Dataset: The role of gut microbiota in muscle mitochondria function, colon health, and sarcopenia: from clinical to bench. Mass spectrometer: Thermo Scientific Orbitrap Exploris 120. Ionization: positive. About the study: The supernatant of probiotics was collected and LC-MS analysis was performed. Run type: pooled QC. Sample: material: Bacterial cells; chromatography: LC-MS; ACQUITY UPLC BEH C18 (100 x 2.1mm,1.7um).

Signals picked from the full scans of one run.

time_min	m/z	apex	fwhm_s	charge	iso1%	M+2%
0.28	537.1	5.7e6	2	1	56	-
0.28	632.2	5.5e6	2	-	-	-
0.28	536.2	4.5e6	3	-	-	-
0.28	519.1	4.1e6	3	-	-	-
0.28	429.1	3.3e6	3	1	31	-
0.28	78.0	3.1e6	3	-	-	-
0.28	248.1	2.8e6	3	-	-	-
0.28	999.3	2.8e6	3	1	83	-
0.28	656.2	2.7e6	3	-	-	-
0.28	299.1	2.5e6	3	1	22	-
0.28	998.3	2.4e6	3	-	-	-
0.28	610.2	2.1e6	3	-	-	-
0.28	86.2	2.1e6	3	-	-	-
0.28	613.2	1.7e6	2	-	-	-
0.28	582.2	1.4e6	3	-	-	-
0.28	505.1	7.4e5	3	-	-	-
0.28	281.1	6.8e5	3	-	-	-
0.28	1074.3	6.1e5	2	-	-	-
0.28	1073.3	5.4e5	2	-	-	-
0.29	297.1	5.3e6	2	-	-	-
0.29	1133.8	2.3e6	3	-	-	-
0.29	267.2	1.8e6	3	-	-	-
0.29	167.1	1.8e6	2	-	-	-
0.29	482.2	1.4e6	3	-	-	-
0.29	225.1	8.5e5	2	-	-	-
0.29	149.0	7.1e5	3	-	-	-
0.29	322.1	7.0e5	3	-	-	-
0.29	190.1	6.8e5	4	-	-	-
0.30	636.5	7.1e6	3	1	42	-
0.30	651.0	7.0e6	5	-	-	-
0.30	680.5	6.2e6	5	-	-	-
0.30	640.5	5.8e6	3	-	-	-
0.30	628.0	4.9e6	5	-	-	-
0.30	1048.8	4.9e6	7	-	-	-
0.30	636.9	4.6e6	4	-	-	-
0.30	208.2	8.5e5	3	-	-	-
0.31	752.5	6.7e6	3	-	-	-
0.31	694.9	6.5e6	3	1	36	-
0.31	728.5	6.3e6	2	-	-	-
0.31	1092.8	5.5e6	4	-	-	-
0.31	680.9	4.8e6	5	-	-	-
0.31	606.4	4.6e6	4	-	-	-
0.31	738.0	4.4e6	3	-	-	-
0.31	607.4	3.4e6	3	-	-	-
0.31	211.1	3.0e6	5	-	-	-
0.31	610.5	2.5e6	5	-	-	-
0.31	656.5	1.9e6	4	-	-	-
0.32	781.5	6.8e6	3	-	-	-
0.32	979.7	5.1e6	5	-	-	-
0.32	734.5	4.9e6	3	-	-	-
0.32	723.9	4.1e6	3	-	-	-
0.32	562.4	4.1e6	4	-	-	-
0.32	778.5	3.9e6	4	-	-	-
0.32	599.9	3.6e6	3	-	-	-
0.32	724.5	3.5e6	4	-	-	-
0.32	774.5	3.1e6	3	-	-	-
0.32	759.0	3.0e6	3	-	-	-
0.32	714.5	2.6e6	4	-	-	-
0.32	605.9	1.8e6	3	-	-	-
0.32	679.1	1.6e6	3	-	-	-
0.32	1017.7	1.5e6	5	-	-	-
0.32	796.5	1.4e6	5	-	-	-
0.33	673.0	7.2e6	5	-	-	-
0.33	739.2	7.1e6	2	-	-	-
0.33	792.0	7.1e6	3	-	-	-
0.33	769.5	6.7e6	2	-	-	-
0.33	944.7	6.7e6	2	-	-	-
0.33	958.2	6.6e6	4	-	-	-
0.33	924.1	6.3e6	3	-	-	-
0.33	878.6	6.3e6	4	-	-	-
0.33	814.0	6.2e6	3	-	-	-
0.33	931.6	6.2e6	3	-	-	-
0.33	586.4	6.0e6	4	-	-	-
0.33	834.5	6.0e6	3	-	-	-
0.33	510.4	5.7e6	3	-	-	-
0.33	753.8	5.7e6	3	-	-	-
0.33	792.5	5.5e6	3	-	-	-
0.33	813.0	5.2e6	3	-	-	-
0.33	856.6	5.0e6	3	-	-	-
0.33	768.2	5.0e6	3	1	62	-
0.33	1012.2	4.9e6	3	-	-	-
0.33	857.1	4.9e6	3	-	-	-
0.33	744.5	4.8e6	3	-	-	-
0.33	974.7	4.8e6	4	-	-	-
0.33	858.1	4.7e6	3	-	-	-
0.33	584.4	4.6e6	4	-	-	-
0.33	540.4	4.3e6	5	-	-	-
0.33	1034.2	4.3e6	3	-	-	-
0.33	1088.8	4.2e6	5	1	75	-
0.33	518.4	4.1e6	5	-	-	-
0.33	747.1	4.1e6	3	-	-	-
0.33	710.5	4.1e6	4	-	-	-
0.33	700.5	4.0e6	3	-	-	-
0.33	782.0	4.0e6	3	-	-	-
0.33	679.9	3.9e6	5	-	-	-
0.33	884.6	3.9e6	4	-	-	-
0.33	724.8	3.8e6	5	-	-	-
0.33	768.5	3.7e6	3	-	-	-
0.33	932.1	3.5e6	3	-	-	-
0.33	309.3	3.4e6	3	-	-	-
0.33	990.7	3.4e6	5	-	-	-
0.33	836.0	3.1e6	2	-	-	-
0.33	759.5	3.1e6	4	-	-	-
0.33	844.6	3.1e6	3	-	-	-
0.33	821.9	3.1e6	3	-	-	-
0.33	578.4	3.0e6	4	-	-	-
0.33	583.4	3.0e6	3	-	-	-
0.33	1020.7	2.7e6	8	-	-	-
0.33	944.2	2.7e6	3	-	-	-
0.33	797.1	2.5e6	3	-	-	-
0.33	952.7	2.4e6	4	-	-	-
0.33	635.9	2.4e6	5	-	-	-
0.33	758.5	2.4e6	3	-	-	-
0.33	902.6	2.3e6	4	-	-	-
0.33	983.7	2.3e6	5	-	-	-
0.33	745.0	2.2e6	3	-	-	-
0.33	798.0	2.1e6	4	-	-	-
0.33	606.9	2.0e6	5	-	-	-
0.33	700.2	1.5e6	3	-	-	-
0.33	773.2	1.5e6	5	-	-	-
0.34	813.5	6.8e6	3	-	-	-
0.34	990.2	6.3e6	3	-	-	-
0.34	791.5	6.2e6	3	-	-	-
0.34	835.6	5.9e6	3	-	-	-
0.34	790.5	5.9e6	3	-	-	-
0.34	1090.7	5.8e6	5	1	95	-
0.34	980.2	5.7e6	3	-	-	-
0.34	857.6	5.6e6	3	-	-	-
0.34	746.5	5.5e6	4	-	-	-
0.34	935.7	5.5e6	5	-	-	-
0.34	709.8	5.3e6	3	-	-	-
0.34	695.2	5.3e6	3	1	45	-
0.34	880.1	5.2e6	3	-	-	-
0.34	946.2	5.1e6	3	-	-	-
0.34	791.0	5.0e6	3	-	-	-
0.34	1113.3	4.9e6	3	-	-	-
0.34	879.1	4.8e6	3	-	-	-
0.34	1018.7	4.6e6	4	-	-	-
0.34	1023.7	4.4e6	4	-	-	-
0.34	812.5	4.2e6	3	-	-	-
0.34	976.7	3.8e6	5	-	-	-
0.34	1112.8	3.7e6	4	1	84	-
0.34	1135.3	3.5e6	3	-	-	-
0.34	651.1	3.4e6	3	-	-	-
0.34	778.2	3.2e6	3	-	-	-
0.34	807.5	3.1e6	3	-	-	-
0.34	847.6	2.9e6	5	-	-	-
0.34	739.8	2.6e6	3	-	-	-
0.34	1134.8	2.5e6	5	1	51	-
0.34	909.1	2.3e6	5	-	-	-
0.34	592.4	2.3e6	5	-	-	-
0.34	755.5	2.3e6	3	-	-	-
0.34	946.7	2.2e6	5	-	-	-
0.34	928.6	2.1e6	4	-	-	-
0.34	245.1	1.9e6	6	-	-	-
0.34	81.9	1.2e6	5	-	-	-
0.35	1091.2	5.8e6	3	1	58	-
0.35	749.2	3.4e6	3	-	-	-
0.36	1106.8	1.9e6	3	-	-	-
0.38	261.1	2.6e6	4	-	-	-
0.38	1010.2	1.8e6	5	-	-	-
0.38	444.3	1.7e6	3	-	-	-
0.38	1028.2	1.7e6	4	-	-	-
0.38	1031.7	1.3e6	3	-	-	-
0.39	423.3	2.4e6	3	-	-	-
0.39	377.7	1.9e6	4	-	-	-
0.39	962.2	1.8e6	4	-	-	-
0.39	1050.2	1.7e6	5	-	-	-
0.39	1054.2	1.6e6	4	-	-	-
0.39	1107.3	1.6e6	5	-	-	-
0.39	984.2	1.5e6	3	-	-	-
0.39	1053.7	1.5e6	3	-	-	-
0.39	1009.7	1.5e6	3	-	-	-
0.39	1006.2	1.4e6	3	-	-	-
0.39	401.8	1.3e6	4	-	-	-
0.39	1075.8	1.2e6	4	-	-	-
0.39	357.2	1.2e6	3	-	-	-
0.39	379.7	1.2e6	3	-	-	-
0.39	1097.8	1.0e6	3	-	-	-
0.39	423.8	1.0e6	3	-	-	-
0.39	76.9	8.1e5	3	-	-	-
0.40	422.3	1.4e6	3	-	-	-
0.40	428.2	1.0e6	3	-	-	-
0.40	237.2	8.4e5	3	-	-	-
0.41	183.1	2.5e6	3	-	-	-
0.43	1098.8	5.3e6	5	1	83	25
0.43	1077.3	5.1e6	9	1	55	-
0.43	805.1	5.0e6	3	-	-	-
0.43	1005.7	4.9e6	5	-	-	-
0.43	1076.8	4.8e6	8	-	-	-
0.43	1067.7	3.6e6	9	-	-	-
0.43	165.1	3.5e6	4	-	-	-
0.43	1111.8	3.3e6	5	-	-	-
0.43	1063.3	3.1e6	2	1	99	-
0.43	1068.3	3.0e6	7	-	-	-
0.43	1063.8	2.5e6	10	-	-	-
0.43	1107.8	2.2e6	7	-	-	-
0.43	1085.3	2.0e6	5	-	-	-
0.43	1076.3	1.8e6	5	-	-	-
0.43	191.1	1.5e6	3	-	-	-
0.44	880.1	6.9e6	4	-	-	-
0.44	858.1	6.9e6	4	-	-	-
0.44	879.1	6.8e6	5	-	-	-
0.44	857.6	6.6e6	5	-	-	-
0.44	856.6	6.5e6	5	-	-	-
0.44	139.1	6.4e6	2	-	-	-
0.44	489.9	5.8e6	2	-	-	-
0.44	124.1	5.2e6	2	-	-	-
0.44	1088.7	4.7e6	3	-	-	-
0.44	1099.3	4.5e6	5	-	-	-
0.44	104.1	4.4e6	3	-	-	-
0.44	802.6	4.1e6	4	-	-	-
0.44	1041.7	3.9e6	11	-	-	-
0.44	1086.3	3.8e6	5	-	-	-
0.44	1121.3	3.7e6	6	1	59	-
0.44	802.9	3.5e6	4	-	-	-
0.44	847.6	3.3e6	4	-	-	-
0.44	848.0	3.0e6	3	-	-	-
0.44	1085.8	3.0e6	5	-	-	-
0.44	1108.3	2.9e6	5	-	-	-
0.44	1142.8	2.8e6	5	1	87	-
0.44	1120.8	2.5e6	8	1	84	-
0.44	862.6	2.4e6	5	-	-	-
0.44	842.6	2.4e6	11	-	-	-
0.44	1090.3	2.3e6	6	-	-	-
0.44	769.5	2.3e6	5	-	-	-
0.44	779.9	2.2e6	4	-	-	-
0.44	1129.8	1.9e6	5	-	-	-
0.44	1134.3	1.9e6	7	-	-	-
0.44	1071.8	1.6e6	3	-	-	-
0.45	891.6	6.0e6	2	-	-	-
0.45	887.6	5.6e6	2	1	66	-
0.45	908.6	4.9e6	3	-	-	-
0.45	929.6	4.7e6	3	-	-	-
0.45	606.4	4.2e6	5	-	-	-
0.45	841.3	4.0e6	5	-	-	-
0.45	791.6	3.9e6	5	-	-	-
0.45	817.9	3.9e6	4	1	37	-
0.45	864.6	3.7e6	4	-	-	-
0.45	774.2	3.2e6	5	-	-	-
0.45	788.9	2.9e6	4	-	-	-
0.45	852.0	2.7e6	4	-	-	-
0.45	1092.8	2.6e6	6	1	61	-
0.45	832.3	2.4e6	6	-	-	-
0.45	1112.3	2.3e6	9	-	-	-
0.45	886.0	2.2e6	7	-	-	-
0.45	865.0	2.1e6	7	-	-	-
0.45	826.1	2.0e6	5	-	-	-
0.45	1165.8	1.9e6	8	-	-	-
0.45	1130.3	1.9e6	5	-	-	-
0.45	1156.3	1.6e6	6	-	-	-
0.46	659.8	6.8e6	4	-	-	-
0.46	932.1	6.7e6	4	-	-	-
0.46	679.8	6.4e6	3	-	-	-
0.46	976.2	6.3e6	4	-	-	-
0.46	812.2	6.3e6	4	-	-	-
0.46	975.7	6.1e6	4	1	82	-
0.46	952.7	5.9e6	3	-	-	-
0.46	1045.7	5.4e6	7	-	-	-
0.46	930.6	5.4e6	3	-	-	-
0.46	974.7	5.4e6	4	-	-	-
0.46	826.9	5.2e6	5	-	-	-
0.46	953.1	4.9e6	5	-	-	-
0.46	931.1	4.8e6	3	-	-	-
0.46	797.6	4.7e6	5	1	59	-
0.46	909.1	4.4e6	3	-	-	-
0.46	688.8	4.4e6	3	-	-	-
0.46	97.0	4.3e6	2	-	-	-
0.46	856.3	4.1e6	3	1	79	-
0.46	811.9	4.0e6	5	1	75	-
0.46	803.6	3.6e6	5	-	-	-
0.46	782.9	3.5e6	10	-	-	-
0.46	841.9	3.4e6	8	-	-	-
0.46	773.9	3.1e6	5	-	-	-
0.46	788.6	2.9e6	6	-	-	-
0.46	805.9	2.9e6	7	-	-	-
0.46	995.7	2.8e6	3	-	-	-
0.46	886.6	2.8e6	5	-	-	-
0.46	1143.3	2.7e6	6	-	-	-
0.46	962.7	2.7e6	4	-	-	-
0.46	817.6	2.7e6	5	1	78	-
0.46	974.2	2.5e6	3	-	-	-
0.46	885.6	2.5e6	5	-	-	-
0.46	1016.7	2.3e6	3	-	-	-
0.46	817.2	2.2e6	5	-	-	-
0.46	787.9	2.0e6	7	-	-	-
0.46	793.9	1.9e6	5	-	-	-
0.46	877.0	1.6e6	4	-	-	-
0.48	708.0	7.1e6	2	-	-	-
0.48	1032.7	7.0e6	4	-	-	-
0.48	703.2	6.9e6	2	-	-	-
0.48	709.2	6.8e6	3	-	-	-
0.48	1023.7	6.8e6	5	-	-	-
0.48	680.8	6.5e6	3	-	-	-
0.48	997.7	6.5e6	4	1	69	-
0.48	1046.2	6.4e6	3	-	-	-
0.48	998.2	6.2e6	4	-	-	-
0.48	812.6	5.6e6	5	-	-	-
0.48	818.2	5.1e6	4	-	-	-
0.48	841.6	5.1e6	5	-	-	-
0.48	996.7	4.6e6	5	-	-	-
0.48	798.2	4.5e6	5	-	-	-
0.48	379.2	4.4e6	13	-	-	-
0.48	997.2	4.3e6	5	-	-	-
0.48	975.2	4.2e6	5	-	-	-
0.48	1019.7	4.2e6	6	-	-	-
0.48	797.2	4.2e6	5	-	-	-
0.48	827.2	4.1e6	4	-	-	-
0.48	832.9	3.6e6	3	-	-	-
0.48	1018.7	3.5e6	5	-	-	-
0.48	1077.8	3.5e6	7	-	-	-
0.48	806.2	3.4e6	6	-	-	-
0.48	700.1	3.4e6	3	-	-	-
0.48	797.9	3.3e6	7	-	-	-
0.48	699.8	3.2e6	3	-	-	-
0.48	686.1	3.1e6	3	-	-	-
0.48	803.2	3.1e6	5	-	-	-
0.48	681.1	3.0e6	3	-	-	-
0.48	701.2	3.0e6	3	-	-	-
0.48	671.1	3.0e6	3	-	-	-
0.48	791.2	2.9e6	5	-	-	-
0.48	856.0	2.8e6	6	-	-	-
0.48	1018.2	2.7e6	5	1	98	-
0.48	666.1	2.7e6	3	-	-	-
0.48	671.5	2.6e6	9	-	-	-
0.48	1100.3	2.5e6	6	-	-	-
0.48	835.3	2.5e6	5	-	-	-
0.48	789.2	2.3e6	4	-	-	-
0.48	1133.8	2.3e6	5	-	-	-
0.48	1165.3	1.7e6	5	-	-	-
0.49	732.8	6.7e6	3	-	-	-
0.49	717.8	6.7e6	3	-	-	-
0.49	821.2	6.5e6	11	-	-	-
0.49	723.8	6.0e6	4	-	-	-
0.49	821.9	5.7e6	13	-	-	-
0.49	715.2	5.4e6	5	-	-	-
0.49	1055.7	5.3e6	4	1	55	-
0.49	1055.2	5.2e6	3	1	81	-
0.49	700.5	4.9e6	3	-	-	-
0.49	747.2	4.6e6	7	-	-	-
0.49	1054.7	4.5e6	9	-	-	-
0.49	1024.2	4.2e6	6	-	-	-
0.49	730.0	4.2e6	3	-	-	-
0.49	1020.2	3.8e6	7	-	-	-
0.49	1134.8	3.7e6	11	-	-	-
0.49	714.5	3.3e6	3	-	-	-
0.49	1156.8	3.1e6	9	-	-	-
0.49	1178.8	3.1e6	9	-	-	-
0.49	820.9	3.0e6	7	-	-	-
0.49	1040.7	2.9e6	9	-	-	-
0.49	1042.2	2.9e6	13	-	-	-
0.49	227.1	2.7e6	2	-	-	-
0.49	1041.2	2.4e6	5	-	-	-
0.49	842.3	2.3e6	9	-	-	-
0.49	871.3	2.2e6	3	-	-	-
0.49	569.4	1.9e6	3	-	-	-
0.49	728.8	1.8e6	4	-	-	-
0.49	862.0	1.7e6	11	-	-	-
0.50	732.5	6.8e6	3	-	-	-
0.50	738.8	5.5e6	5	-	-	-
0.50	739.8	4.2e6	5	-	-	-
0.50	761.9	3.7e6	6	-	-	-
0.50	820.6	3.4e6	5	-	-	-
0.50	751.5	3.0e6	2	-	-	-
0.50	743.8	2.7e6	7	-	-	-
0.50	744.8	2.4e6	5	-	-	-
0.50	629.4	1.7e6	4	-	-	-
0.51	729.8	2.7e6	6	-	-	-
0.51	217.1	2.5e6	3	-	-	-
0.51	83.1	2.4e6	3	-	-	-
0.51	729.2	2.2e6	9	-	-	-
0.51	390.7	1.6e6	5	-	-	-
0.52	151.1	6.7e6	3	-	-	-
0.52	628.9	3.6e6	6	-	-	-
0.52	133.1	2.1e6	3	-	-	-
0.52	357.2	1.9e6	5	-	-	-
0.52	89.1	1.8e6	3	-	-	-
0.53	836.3	6.9e6	9	-	-	-
0.53	628.4	4.6e6	7	-	-	-
0.53	753.2	4.6e6	7	-	-	-
0.53	228.2	2.9e6	4	-	-	-
0.53	745.2	1.7e6	7	-	-	-
0.53	758.2	1.4e6	6	-	-	-
0.53	168.1	1.3e6	3	-	-	-
0.53	886.3	1.1e6	9	-	-	-
0.53	1144.3	8.8e5	5	-	-	-
0.54	850.9	6.8e6	9	-	-	-
0.54	753.8	6.1e6	7	-	-	-
0.54	835.9	6.0e6	10	1	59	-
0.54	753.5	5.9e6	7	1	45	-
0.54	836.6	5.9e6	9	-	-	-
0.54	851.3	5.2e6	5	-	-	-
0.54	108.0	5.2e6	3	-	-	-
0.54	754.2	4.7e6	7	-	-	-
0.54	865.3	4.4e6	6	1	51	-
0.54	768.2	4.4e6	9	1	66	-
0.54	767.9	4.1e6	6	-	-	-
0.54	125.1	3.7e6	5	-	-	-
0.54	776.9	3.5e6	12	-	-	-
0.54	740.5	3.5e6	5	-	-	-
